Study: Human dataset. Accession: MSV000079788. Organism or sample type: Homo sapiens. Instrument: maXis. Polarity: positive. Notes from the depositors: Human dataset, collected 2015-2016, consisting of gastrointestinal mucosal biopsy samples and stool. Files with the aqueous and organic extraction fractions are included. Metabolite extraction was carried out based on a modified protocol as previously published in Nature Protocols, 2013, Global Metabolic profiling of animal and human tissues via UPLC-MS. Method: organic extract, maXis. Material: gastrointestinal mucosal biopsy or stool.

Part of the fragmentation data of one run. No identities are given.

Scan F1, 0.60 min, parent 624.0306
<pre>
624.0309: 266
622.0286: 10000
558.0154: 417
541.0068: 153
540.0051: 1361
477.9873: 508
475.9916: 310
457.9808: 112
455.9854: 273
415.9711: 223
413.9747: 222
393.9685: 399
351.9600: 116
331.9541: 184
289.9428: 191
</pre>

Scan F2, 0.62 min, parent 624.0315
<pre>
624.0313: 215
622.0282: 10000
558.0146: 471
541.0082: 152
540.0041: 1178
477.9871: 580
475.9919: 402
455.9865: 271
415.9712: 182
413.9742: 235
393.9685: 317
351.9585: 181
331.9527: 201
311.9470: 103
289.9407: 127
</pre>

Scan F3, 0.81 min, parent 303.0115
<pre>
301.2129: 1203
276.1164: 965
238.8700: 951
223.0574: 3721
222.0608: 3035
221.0580: 4407
219.0376: 1440
206.0278: 1791
204.0286: 1553
195.0872: 979
187.0923: 3008
186.0892: 10000
185.0815: 4868
171.0730: 1203
170.0710: 2070
159.0795: 1105
158.9993: 965
136.0588: 923
109.9811: 1091
108.0671: 5078
107.0620: 1259
51.9380: 1035
</pre>

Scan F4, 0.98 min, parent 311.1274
<pre>
300.1045: 1321
299.1018: 2087
281.0941: 2153
280.0842: 978
234.0645: 3303
225.0368: 951
217.0565: 951
216.0540: 9932
206.0713: 2920
199.0462: 1229
198.0931: 1929
198.0420: 10000
198.0034: 1044
194.0183: 951
189.0623: 1096
188.0595: 1942
170.0494: 9287
159.0597: 1770
152.0394: 4241
150.0556: 1743
114.0943: 1797
110.0708: 1810
</pre>

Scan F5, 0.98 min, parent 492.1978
<pre>
397.1231: 2795
380.1194: 1060
379.1132: 4456
304.1437: 1389
303.1382: 4329
302.0528: 3530
301.1427: 1628
286.1306: 892
285.1273: 8193
284.1340: 1455
284.0393: 4924
283.1333: 4824
266.0305: 4072
265.1209: 2688
208.0659: 4065
191.0577: 954
190.0544: 8110
188.0616: 864
173.0466: 853
172.0441: 10000
152.0379: 1355
136.0734: 1606
</pre>

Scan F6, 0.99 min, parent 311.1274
<pre>
299.1053: 2502
283.0931: 1394
281.0975: 1664
234.0639: 2314
216.0542: 10000
206.0759: 1191
199.0958: 1339
199.0444: 1164
198.0961: 1650
198.0425: 9229
188.0609: 2773
171.0551: 1705
170.0483: 6592
170.0235: 1488
159.0601: 2246
152.0369: 4519
150.0546: 1854
142.1302: 1083
141.0564: 1394
136.0728: 1381
115.0879: 1610
114.0888: 2300
</pre>

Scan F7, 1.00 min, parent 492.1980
<pre>
452.2761: 643
398.1253: 732
397.1237: 1758
380.1191: 1158
379.1143: 4880
304.1398: 1069
303.1383: 3806
302.0506: 3777
301.1421: 1589
286.1328: 1732
285.1284: 7080
284.0398: 5083
283.1317: 5269
266.0323: 4148
265.1215: 3118
208.0661: 3950
206.0673: 614
190.0549: 6060
173.0470: 1035
172.0444: 10000
170.0495: 1816
136.0698: 579
</pre>

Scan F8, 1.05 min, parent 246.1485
<pre>
206.0667: 756
199.1162: 578
197.0258: 526
190.9024: 497
189.0629: 801
189.0149: 460
188.0585: 2625
174.9899: 452
170.9147: 823
170.0488: 5962
160.0801: 3950
156.0332: 504
155.0045: 519
153.0388: 771
152.0383: 5210
151.0751: 8179
150.0227: 460
142.0692: 2461
136.0729: 10000
133.0650: 1290
114.0926: 1578
96.0795: 504
</pre>

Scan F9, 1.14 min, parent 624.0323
<pre>
624.0328: 367
622.0294: 10000
558.0131: 543
541.0087: 173
540.0053: 1410
477.9879: 644
475.9915: 413
457.9817: 116
455.9872: 287
415.9727: 190
413.9758: 205
393.9698: 283
353.9554: 109
351.9594: 150
331.9532: 315
329.9569: 151
289.9441: 139
269.9387: 120
</pre>

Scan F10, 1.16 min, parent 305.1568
<pre>
305.1570: 10000
284.1383: 887
283.1364: 1055
265.1201: 927
199.1133: 5679
198.8802: 908
190.1091: 2258
188.0574: 3186
172.0439: 858
170.0499: 4133
160.0800: 2979
153.0715: 1144
152.0773: 1262
152.0397: 1804
151.0746: 4851
145.0195: 1174
142.0710: 3640
133.0647: 1420
121.0991: 966
114.0937: 1085
111.9201: 789
96.0805: 1272
</pre>

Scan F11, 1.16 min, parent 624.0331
<pre>
624.0309: 374
622.0292: 10000
558.0158: 503
541.0089: 231
540.0049: 1389
477.9893: 598
475.9919: 392
455.9867: 317
415.9730: 151
413.9766: 242
393.9713: 354
351.9574: 170
331.9555: 155
289.9429: 125
269.9370: 106
</pre>

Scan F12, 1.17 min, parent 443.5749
<pre>
397.2488: 1451
327.1042: 1646
303.1005: 1964
301.1049: 1699
300.1108: 5361
299.1033: 10000
283.0932: 1893
282.0950: 4211
281.0932: 1752
251.0542: 1893
242.0685: 2141
232.0273: 3257
216.0198: 2478
215.0341: 4424
214.0150: 4053
189.0410: 1876
188.0312: 1735
186.0209: 2000
172.0444: 1699
171.0278: 1593
170.0259: 4727
142.0150: 2247
</pre>

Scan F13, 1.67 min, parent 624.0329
<pre>
624.0314: 310
622.0287: 10000
558.0156: 439
541.0074: 176
540.0048: 1215
477.9890: 511
475.9929: 322
457.9825: 128
455.9864: 201
415.9719: 220
413.9752: 177
393.9698: 305
353.9571: 102
351.9592: 170
331.9528: 176
289.9435: 106
269.9346: 121
</pre>

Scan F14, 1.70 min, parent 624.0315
<pre>
624.0322: 288
622.0286: 10000
558.0140: 532
541.0079: 200
540.0051: 1364
477.9875: 565
475.9928: 327
457.9822: 133
455.9850: 316
415.9713: 256
413.9743: 326
393.9684: 289
351.9590: 152
331.9533: 221
289.9422: 105
269.9376: 115
</pre>

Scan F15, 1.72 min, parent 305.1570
<pre>
305.1574: 10000
297.1115: 357
258.9362: 347
257.8690: 367
247.0990: 1644
208.1347: 317
207.0407: 322
200.0645: 372
195.0691: 317
191.0336: 352
187.1474: 307
186.9680: 317
179.0371: 2585
165.1610: 312
163.0298: 312
161.0663: 362
152.0342: 417
150.9822: 362
143.0606: 382
134.0261: 352
130.1234: 775
109.0990: 302
</pre>

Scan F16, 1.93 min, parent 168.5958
<pre>
165.0145: 2588
164.0211: 4507
163.0168: 10000
162.0132: 2957
160.0387: 1796
157.0734: 1285
154.0408: 1954
153.0178: 3098
151.0168: 6055
144.0677: 5547
143.0612: 3838
140.1466: 1426
140.0149: 1356
136.0072: 3064
134.9967: 2166
129.0512: 1267
128.0478: 2781
127.0434: 1954
116.0483: 3679
103.0320: 1478
98.1004: 1584
85.0405: 2201
</pre>

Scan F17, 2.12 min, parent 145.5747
<pre>
144.0677: 10000
143.0614: 4729
142.0573: 5894
140.0078: 2325
139.0181: 1976
138.0088: 3877
136.0076: 2054
129.0618: 2791
129.0068: 1976
128.0484: 2094
127.0401: 6240
126.0342: 2441
117.0554: 5659
116.0488: 5659
112.9781: 2365
108.0200: 1821
102.0411: 2286
101.0382: 2598
93.0372: 2637
85.0414: 2712
</pre>

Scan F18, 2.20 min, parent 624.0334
<pre>
624.0309: 252
622.0287: 10000
558.0142: 472
541.0059: 144
540.0048: 1359
477.9882: 568
475.9924: 362
455.9862: 280
415.9712: 196
413.9753: 228
395.9642: 119
393.9702: 313
353.9532: 104
351.9596: 168
331.9541: 236
329.9574: 106
289.9422: 124
</pre>

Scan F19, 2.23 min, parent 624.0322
<pre>
624.0324: 229
622.0286: 10000
558.0158: 404
541.0070: 192
540.0047: 1514
478.9878: 112
477.9872: 684
475.9925: 392
455.9870: 296
415.9728: 263
413.9747: 209
393.9691: 376
353.9551: 126
351.9588: 178
331.9533: 264
289.9427: 141
269.9381: 109
</pre>

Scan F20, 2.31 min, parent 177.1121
<pre>
169.0754: 5488
164.0048: 9556
163.0186: 9028
162.0138: 6108
155.0712: 6016
154.0703: 5488
153.0162: 5752
149.0297: 5928
144.0656: 8496
142.0615: 6636
128.9526: 5044
128.0490: 6284
121.0683: 5664
119.0517: 5664
117.0591: 5840
114.0942: 5220
103.0299: 10000
98.0948: 9824
98.0476: 5488
96.1301: 5488
96.0230: 6636
85.0406: 6548
</pre>

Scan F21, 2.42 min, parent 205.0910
<pre>
205.0935: 1313
190.0477: 2551
189.0433: 6973
188.1277: 1036
183.0780: 3123
181.0384: 2427
164.1406: 1066
163.0263: 2566
161.0638: 2998
152.0612: 1020
147.0225: 1747
146.0211: 1608
145.0172: 10000
144.8661: 1159
139.0506: 7217
126.0431: 2133
124.9897: 1313
119.0624: 1051
117.0415: 2427
100.9932: 2505
100.9463: 1020
95.0288: 1392
</pre>

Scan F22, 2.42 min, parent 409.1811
<pre>
409.1819: 10000
407.1890: 1616
379.1131: 582
352.2143: 792
349.1862: 946
327.2285: 606
284.1608: 582
268.1344: 703
251.1119: 840
235.1094: 712
231.0839: 687
214.0695: 598
211.1037: 663
201.1296: 614
147.1165: 598
146.0624: 590
141.0635: 776
136.0774: 638
129.1023: 1027
120.0826: 833
112.0892: 638
110.0687: 865
</pre>

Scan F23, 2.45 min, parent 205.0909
<pre>
205.0947: 868
189.0431: 7705
187.0331: 1462
183.0769: 2164
181.0372: 2021
164.0313: 844
163.0286: 4673
161.0650: 6753
161.0126: 1320
149.0088: 1320
146.0239: 1201
145.0441: 1676
145.0164: 10000
143.0025: 1082
139.0508: 8052
138.0531: 952
126.0425: 3020
124.9899: 2081
119.0022: 1296
113.0347: 939
100.9916: 3889
97.9944: 975
</pre>

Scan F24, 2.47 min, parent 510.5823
<pre>
488.2825: 7383
418.2372: 2578
417.2409: 2495
314.1661: 3098
304.1613: 4014
275.1048: 2869
266.1229: 5278
258.1069: 3035
239.1268: 2412
236.1001: 2391
227.1001: 4636
216.1352: 2350
183.1478: 2474
175.1192: 5137
169.1366: 2245
158.0956: 2495
157.1331: 4158
155.0790: 2683
136.0758: 10000
129.0641: 2703
112.0903: 2869
110.0722: 7236
</pre>

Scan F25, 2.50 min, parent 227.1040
<pre>
215.0668: 1195
207.0533: 4451
205.0945: 1426
205.0395: 1327
190.0465: 1525
189.0430: 10000
187.0282: 1688
183.0777: 3740
181.0369: 976
164.0339: 1075
163.0277: 3684
161.0654: 4880
159.0303: 965
148.0551: 1567
146.0204: 1393
145.0175: 8784
143.0009: 2478
139.0513: 3816
138.0438: 921
114.0913: 2905
104.0297: 1611
100.9917: 3904
</pre>

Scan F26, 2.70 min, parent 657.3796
<pre>
657.3813: 10000
527.3375: 429
513.6829: 479
394.1536: 470
383.2005: 652
371.1716: 598
369.1982: 575
357.9723: 438
355.1816: 903
340.1478: 598
325.1684: 447
298.1904: 479
286.0336: 506
285.0263: 643
251.1304: 497
231.0516: 488
169.1009: 757
156.0144: 461
129.1033: 470
120.0811: 488
110.0701: 438
108.0453: 438
</pre>

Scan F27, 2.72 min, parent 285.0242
<pre>
219.0444: 153
184.0754: 197
158.0087: 227
157.0148: 576
156.0129: 7930
132.0145: 384
130.0175: 1333
109.0485: 557
108.0458: 10000
93.0532: 128
92.0503: 1392
</pre>

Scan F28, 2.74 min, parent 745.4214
<pre>
745.4207: 10000
637.1080: 1005
622.3023: 327
600.8706: 306
485.9161: 285
459.7388: 369
358.9945: 292
322.9750: 292
287.0228: 808
285.0213: 2213
273.1359: 386
264.1324: 292
258.1117: 344
257.2198: 285
199.9955: 327
161.0925: 292
157.0194: 414
156.0140: 1085
136.0759: 404
133.0639: 565
120.0798: 393
108.0449: 323
</pre>

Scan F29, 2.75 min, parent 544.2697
<pre>
485.0913: 2000
446.2508: 1940
403.2029: 5166
349.1992: 4299
344.1899: 2568
295.1066: 2805
285.0154: 5791
271.1364: 2253
267.1115: 4790
248.1549: 5864
231.1066: 1896
230.1431: 2328
203.1128: 7271
181.0964: 2239
175.0842: 2761
171.1081: 2493
158.0944: 3447
156.0087: 10000
147.1084: 1956
130.0847: 2404
120.0788: 2971
108.0420: 2344
</pre>

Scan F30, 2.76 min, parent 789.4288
<pre>
789.4301: 10000
787.2474: 360
712.2115: 426
658.2104: 505
620.8320: 337
512.1428: 1025
507.0687: 376
494.1389: 407
437.1091: 380
428.2272: 391
414.0573: 430
368.0791: 536
339.0417: 552
306.9935: 340
287.0115: 641
285.1121: 364
285.0152: 1213
236.0344: 403
196.0445: 337
175.1186: 380
156.0108: 1060
129.0988: 516
</pre>

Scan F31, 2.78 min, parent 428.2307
<pre>
428.2271: 10000
425.7207: 1962
360.9771: 1611
339.6784: 1729
330.1119: 1437
310.0957: 1417
264.0182: 1495
233.0388: 1437
185.1138: 1611
184.0807: 1398
177.1113: 3904
166.0878: 1923
155.1070: 1670
135.0546: 1437
134.0883: 2097
133.0871: 5728
129.1019: 3477
124.0834: 1437
110.0738: 3496
102.0675: 4155
93.0718: 1398
88.0501: 1398
</pre>

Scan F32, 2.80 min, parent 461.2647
<pre>
436.2176: 1597
400.1559: 1705
397.6835: 2263
376.1911: 1689
305.1557: 1581
287.1430: 1628
263.1029: 1550
257.1704: 2155
235.1202: 2418
228.0641: 1953
221.1384: 2078
200.0967: 1566
177.1110: 7456
166.0899: 2388
166.0612: 1830
155.0979: 1721
144.0772: 3022
136.0748: 3101
134.0919: 1488
133.0856: 10000
120.0800: 2805
110.0707: 4434
</pre>

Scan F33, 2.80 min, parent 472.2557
<pre>
472.2560: 10000
470.2468: 283
469.7491: 707
469.2484: 438
447.2358: 280
297.1423: 256
284.1708: 294
277.0941: 307
239.1299: 320
233.0694: 318
221.1389: 323
188.1014: 264
177.1099: 643
175.1252: 254
166.0307: 256
144.0762: 654
133.0870: 718
131.0672: 320
129.1057: 283
129.0669: 264
120.0778: 451
102.0670: 363
</pre>

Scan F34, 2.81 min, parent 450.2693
<pre>
337.1666: 6286
325.2072: 3967
285.0997: 4019
283.0761: 4226
279.1133: 4226
235.1085: 6286
201.1250: 6336
201.0667: 5000
200.1405: 3967
193.1168: 4846
187.1474: 5512
177.1117: 10000
162.0223: 5720
151.0083: 4072
146.0936: 7006
134.0860: 4380
133.0872: 9330
124.9919: 4173
124.0797: 7215
120.0794: 5924
119.0884: 4278
102.0685: 9692
</pre>

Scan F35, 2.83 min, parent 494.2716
<pre>
494.2667: 10000
491.7645: 720
491.2565: 726
283.1832: 636
270.1131: 578
251.1242: 594
249.1084: 825
237.1140: 804
221.1377: 662
213.0951: 615
206.0786: 589
184.0722: 536
177.1095: 2393
177.0370: 610
155.0976: 684
146.0917: 794
133.1141: 547
133.0859: 3523
124.0816: 668
120.0804: 626
110.0687: 578
102.0667: 1677
</pre>

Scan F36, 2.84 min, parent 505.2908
<pre>
437.9973: 1406
428.2817: 1372
350.2548: 1459
331.1700: 1945
288.2026: 1389
267.1169: 2605
265.1601: 1562
226.0851: 2014
221.1386: 1389
184.0757: 2065
177.1133: 7344
171.0320: 1389
155.1082: 1666
146.0960: 3611
144.0770: 5503
137.0739: 1476
135.0891: 2430
134.0875: 2483
133.0860: 10000
133.0657: 2101
131.0675: 1927
120.0468: 1406
</pre>

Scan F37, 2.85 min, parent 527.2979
<pre>
525.2782: 1416
463.2473: 1863
337.1178: 1160
326.3586: 912
305.1491: 1122
287.1424: 1521
244.1603: 941
237.1102: 960
221.1350: 2234
213.1147: 1036
201.1181: 1273
185.0909: 1055
184.0708: 1188
183.1121: 979
183.0671: 989
178.1159: 998
177.1098: 8345
144.0730: 3945
134.0871: 1008
133.0841: 10000
129.1001: 931
120.0770: 1103
</pre>

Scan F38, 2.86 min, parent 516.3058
<pre>
513.2706: 992
394.2067: 1017
330.1616: 1091
323.1456: 1642
273.1157: 1177
253.1446: 956
245.0649: 1177
243.0574: 1311
239.0947: 1299
227.0501: 1103
199.1214: 1556
193.1201: 1642
178.1156: 1262
177.1089: 2917
159.0994: 1348
145.0582: 956
133.0843: 10000
131.0676: 2157
125.0929: 1140
125.0001: 1311
124.0783: 1691
102.0655: 2979
</pre>

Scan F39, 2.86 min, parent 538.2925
<pre>
538.2885: 10000
535.7810: 454
535.2760: 454
446.2513: 579
293.1339: 427
282.1384: 412
251.1202: 639
221.1340: 773
185.0912: 373
177.1106: 1830
175.0950: 475
171.1104: 445
166.0878: 421
155.0944: 1251
146.0896: 546
144.0735: 501
134.0880: 513
133.0845: 6035
131.0712: 367
124.0783: 1075
120.0783: 403
102.0667: 1743
</pre>

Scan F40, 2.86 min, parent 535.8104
<pre>
349.1980: 1328
293.1327: 2935
251.1175: 2180
248.1588: 2241
206.0945: 1023
185.1146: 1035
185.0870: 1047
181.0972: 1412
177.1104: 4714
175.0920: 1730
166.0901: 1937
156.1008: 999
155.0978: 2205
146.0931: 1449
144.0734: 1608
134.0880: 1779
133.0849: 10000
131.0667: 1412
125.8951: 1108
124.0798: 2314
120.0808: 1218
102.0667: 5117
</pre>

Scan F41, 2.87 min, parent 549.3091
<pre>
546.7856: 903
525.2780: 809
493.9990: 1007
375.1930: 886
349.1721: 921
331.1724: 1239
309.1263: 852
265.1615: 1050
221.1365: 3054
210.1148: 1351
199.0929: 1515
177.1107: 6030
175.0916: 878
166.0875: 1997
155.1001: 1704
144.0751: 1653
134.0866: 1927
133.0838: 10000
131.0695: 852
130.0844: 869
124.0798: 2100
102.0678: 955
</pre>

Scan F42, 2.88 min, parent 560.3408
<pre>
557.8081: 806
557.3043: 1070
283.1735: 853
265.1684: 1199
245.0696: 806
221.1406: 1681
210.1163: 827
199.1248: 921
178.1149: 1036
177.1117: 10000
166.0897: 1267
155.1010: 2188
146.0967: 1687
144.0788: 1856
134.0901: 1145
133.0866: 9719
131.0687: 1111
129.1037: 813
124.0820: 3339
120.0839: 989
117.0938: 1315
102.0679: 4335
</pre>

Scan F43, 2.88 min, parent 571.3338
<pre>
523.2709: 1130
507.2777: 1516
394.0902: 1017
331.1735: 1111
287.1491: 1187
245.0803: 1074
221.1412: 4727
199.0932: 1196
188.1064: 1121
178.1153: 1412
177.1126: 8721
175.0990: 1130
166.0905: 2881
155.1010: 1309
146.0927: 1638
144.0770: 6611
134.0895: 1450
133.0870: 10000
132.0520: 1111
129.1029: 1628
124.0830: 2024
102.0662: 1243
</pre>

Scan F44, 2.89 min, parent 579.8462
<pre>
525.2811: 630
523.2766: 587
309.1749: 516
284.1354: 507
262.1256: 639
221.1410: 1084
210.1140: 905
177.1128: 4985
175.0980: 1293
168.1092: 696
166.0934: 1174
159.1054: 530
155.0995: 2311
146.0948: 1686
144.0788: 2686
133.0871: 10000
131.0713: 795
124.0810: 2898
120.0802: 611
117.0935: 743
111.0730: 767
102.0687: 3796
</pre>

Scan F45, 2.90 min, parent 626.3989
<pre>
624.3710: 754
624.0583: 2846
623.8677: 1227
623.3640: 1006
623.0567: 6148
622.0518: 615
541.0273: 950
221.1481: 1097
188.1121: 603
178.1225: 752
177.1196: 5860
175.1044: 474
166.0975: 756
155.1061: 1555
146.0999: 1631
144.0822: 1505
134.0953: 694
133.0917: 10000
124.0850: 1936
117.0962: 619
111.0777: 681
102.0720: 2924
</pre>

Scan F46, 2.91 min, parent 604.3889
<pre>
601.8488: 683
569.3471: 665
499.8741: 598
317.2129: 689
289.8232: 598
248.1168: 1000
221.1461: 1037
201.1315: 1024
188.1090: 677
177.1190: 5435
175.1038: 732
155.1061: 2293
146.1003: 2665
144.0825: 774
134.0971: 677
133.0915: 10000
131.0772: 591
124.0843: 2061
117.0957: 677
113.0655: 616
111.0766: 1098
102.0718: 3902
</pre>

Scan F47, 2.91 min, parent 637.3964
<pre>
634.8553: 668
611.3489: 752
569.3361: 657
525.3099: 1109
391.2072: 695
347.1757: 630
287.1605: 665
265.1763: 740
221.1445: 1956
210.1247: 661
188.1102: 1425
178.1225: 839
177.1189: 7119
175.1038: 904
166.0961: 2979
155.1045: 1558
144.0830: 5923
134.0957: 969
133.0912: 10000
131.0757: 782
124.0867: 1158
102.0715: 1109
</pre>

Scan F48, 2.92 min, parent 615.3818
<pre>
551.3271: 1453
441.2473: 1624
403.1486: 1610
397.1418: 1467
372.1760: 1425
367.1531: 1638
309.1913: 1696
287.1604: 1453
231.0508: 1439
222.1452: 1453
221.1487: 2037
199.0995: 2136
188.1094: 2507
177.1188: 6709
168.1111: 1538
166.0955: 3818
163.0791: 1610
155.1059: 1794
144.0845: 6255
133.0913: 10000
117.0963: 1610
102.0721: 1724
</pre>

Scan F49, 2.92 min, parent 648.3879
<pre>
648.3867: 10000
645.8797: 354
645.3759: 318
221.1467: 721
199.1319: 429
188.1119: 350
178.1255: 277
177.1189: 2869
175.1032: 631
168.1117: 419
166.0978: 366
159.1044: 280
155.1055: 1067
146.0996: 652
144.0830: 754
134.0941: 530
133.0914: 4834
131.0771: 305
129.1060: 261
124.0857: 1299
117.0948: 333
102.0714: 1512
</pre>

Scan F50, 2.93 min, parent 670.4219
<pre>
668.3897: 358
667.8889: 690
667.3820: 663
222.1429: 348
221.1437: 509
199.1293: 385
188.1089: 518
178.1250: 430
177.1180: 5519
175.1025: 928
166.0963: 1206
155.1035: 1288
146.0981: 1331
144.0825: 1281
135.0949: 367
134.0965: 441
133.0900: 10000
131.0748: 591
124.0857: 2245
111.0761: 464
102.0717: 3198
89.0618: 385
</pre>

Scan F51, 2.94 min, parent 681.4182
<pre>
679.3929: 856
678.3893: 1139
657.3763: 908
639.3714: 786
622.0591: 757
391.2077: 1196
331.1841: 746
309.1987: 861
265.1758: 1486
221.1453: 4202
188.1107: 983
177.1173: 7466
175.1014: 948
166.0963: 5908
155.1046: 1277
144.0820: 4578
133.0899: 10000
131.0752: 751
124.0847: 1989
122.0667: 1144
117.0976: 1081
102.0687: 1393
</pre>

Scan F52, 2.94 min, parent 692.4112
<pre>
692.4094: 10000
689.9088: 230
689.4033: 371
657.3849: 208
265.1734: 177
221.1467: 579
210.1248: 279
199.1314: 266
188.1121: 215
184.0783: 215
178.1226: 229
177.1187: 2377
175.1018: 323
166.0966: 396
155.1042: 789
146.0988: 358
144.0812: 1164
134.0947: 233
133.0902: 3862
124.0855: 1108
111.0771: 170
102.0716: 1155
</pre>

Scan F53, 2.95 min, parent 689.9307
<pre>
265.1711: 701
221.1450: 2040
210.1249: 938
199.1340: 701
190.1267: 670
188.1093: 1504
178.1228: 881
177.1182: 6733
175.1047: 1216
168.1124: 897
166.0964: 2303
161.1228: 685
155.1027: 3291
146.0983: 2350
144.0818: 2822
134.0940: 659
133.0910: 10000
131.0731: 979
124.0848: 3623
122.0665: 623
117.0955: 659
102.0711: 2339
</pre>

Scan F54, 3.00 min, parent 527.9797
<pre>
526.2908: 1478
481.2661: 1343
437.2379: 1282
393.2142: 1175
349.1860: 886
253.1277: 2219
237.1327: 970
233.0722: 909
229.1482: 1152
221.1420: 3110
199.0742: 2727
177.1145: 6235
166.0918: 1376
155.1011: 979
146.0954: 1366
145.0637: 5610
144.0784: 3110
133.0878: 10000
131.0713: 1245
124.0815: 3240
102.0696: 4070
99.0577: 1320
</pre>

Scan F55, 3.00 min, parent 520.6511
<pre>
277.0962: 909
271.1290: 690
233.0760: 598
221.1396: 1050
199.1285: 995
184.0758: 897
177.1135: 7124
175.1028: 720
174.0740: 818
166.0950: 2338
159.1031: 824
155.0997: 903
152.0584: 946
147.0389: 653
146.0943: 1715
134.0924: 1422
133.0871: 10000
131.0692: 1550
124.0825: 2930
117.0926: 1465
115.0774: 824
102.0689: 5684
</pre>

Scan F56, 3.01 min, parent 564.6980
<pre>
437.2534: 377
232.1402: 309
221.1494: 1174
199.1333: 310
188.1116: 525
184.0814: 298
178.1234: 558
177.1205: 5547
175.1061: 397
174.0824: 575
166.0984: 1271
155.1070: 1764
152.0677: 488
146.1007: 1456
144.0840: 1858
134.0967: 768
133.0922: 10000
131.0737: 428
124.0858: 2510
115.0810: 309
111.0796: 453
102.0724: 4041
</pre>

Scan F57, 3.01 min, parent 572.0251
<pre>
570.3381: 1643
570.0035: 1176
569.3417: 897
481.2856: 1038
437.2578: 748
393.2242: 728
349.1979: 1039
331.1851: 674
233.0804: 635
221.1471: 2374
188.1127: 1510
178.1225: 660
177.1212: 6416
175.1044: 637
168.1148: 708
166.0981: 2468
146.1000: 1929
144.0836: 4387
134.0957: 831
133.0924: 10000
124.0862: 2617
102.0723: 3228
</pre>

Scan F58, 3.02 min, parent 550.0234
<pre>
437.2604: 589
233.0812: 773
221.1485: 859
205.0242: 573
196.0951: 724
189.0555: 654
188.1124: 760
184.0818: 556
177.1209: 5566
175.1033: 597
166.0969: 814
159.1122: 695
155.1070: 1951
152.0642: 908
146.1018: 1812
144.0856: 1309
134.0965: 609
133.0920: 10000
131.0751: 937
124.0860: 3628
111.0774: 573
102.0721: 4731
</pre>

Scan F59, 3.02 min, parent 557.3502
<pre>
555.6552: 3171
555.3282: 1270
525.3058: 1565
437.2541: 1345
419.2470: 1041
233.0819: 1244
221.1492: 2402
199.1341: 1125
188.1130: 1489
187.1501: 1591
184.0813: 2445
183.0217: 1108
177.1202: 6895
168.1148: 1100
166.0955: 2352
155.1056: 2133
146.1015: 3164
144.0841: 3621
133.0919: 10000
125.0869: 1083
124.0864: 3376
102.0727: 4739
</pre>

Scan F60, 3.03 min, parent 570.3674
<pre>
525.3112: 1251
438.2729: 743
393.2271: 1436
347.1851: 810
262.1372: 1145
245.1404: 732
221.1487: 1888
188.1105: 1447
184.0820: 2184
178.1241: 1045
177.1210: 7490
168.1143: 1570
166.0986: 2537
155.1050: 2123
152.0677: 1061
146.1000: 2625
144.0831: 5391
134.0950: 1028
133.0925: 10000
131.0774: 799
124.0869: 4558
102.0716: 2822
</pre>

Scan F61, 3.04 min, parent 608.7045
<pre>
309.1721: 412
221.1421: 1400
218.1019: 371
210.1196: 426
188.1064: 863
178.1183: 658
177.1139: 4636
175.0978: 470
174.0760: 644
168.1091: 368
166.0924: 1118
155.1008: 1353
152.0619: 457
146.0964: 1183
144.0784: 1919
134.0903: 635
133.0881: 10000
124.0823: 2396
117.0919: 457
113.0612: 665
111.0736: 519
102.0689: 3521
</pre>

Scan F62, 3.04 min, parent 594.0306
<pre>
344.1750: 788
343.1703: 707
287.1448: 622
221.1414: 1342
210.1199: 610
196.0869: 610
188.1049: 950
184.0754: 1370
177.1141: 6094
175.1004: 671
166.0936: 1095
159.1028: 622
155.1003: 1014
146.0970: 1637
144.0783: 2396
134.0914: 1180
133.0874: 10000
131.0678: 856
130.0514: 598
124.0834: 4651
117.0928: 1063
102.0691: 5591
</pre>

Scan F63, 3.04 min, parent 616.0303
<pre>
614.3457: 1541
614.0048: 1458
507.2772: 994
481.2657: 1014
437.2433: 1221
393.2163: 1768
232.1337: 1113
221.1405: 2255
210.1178: 2132
188.1038: 3019
182.0565: 1079
177.1143: 6960
168.1102: 2226
166.0914: 3983
155.1005: 1670
146.0956: 3930
144.0785: 5440
134.0907: 1447
133.0876: 10000
131.0731: 1206
124.0822: 4224
102.0698: 4115
</pre>
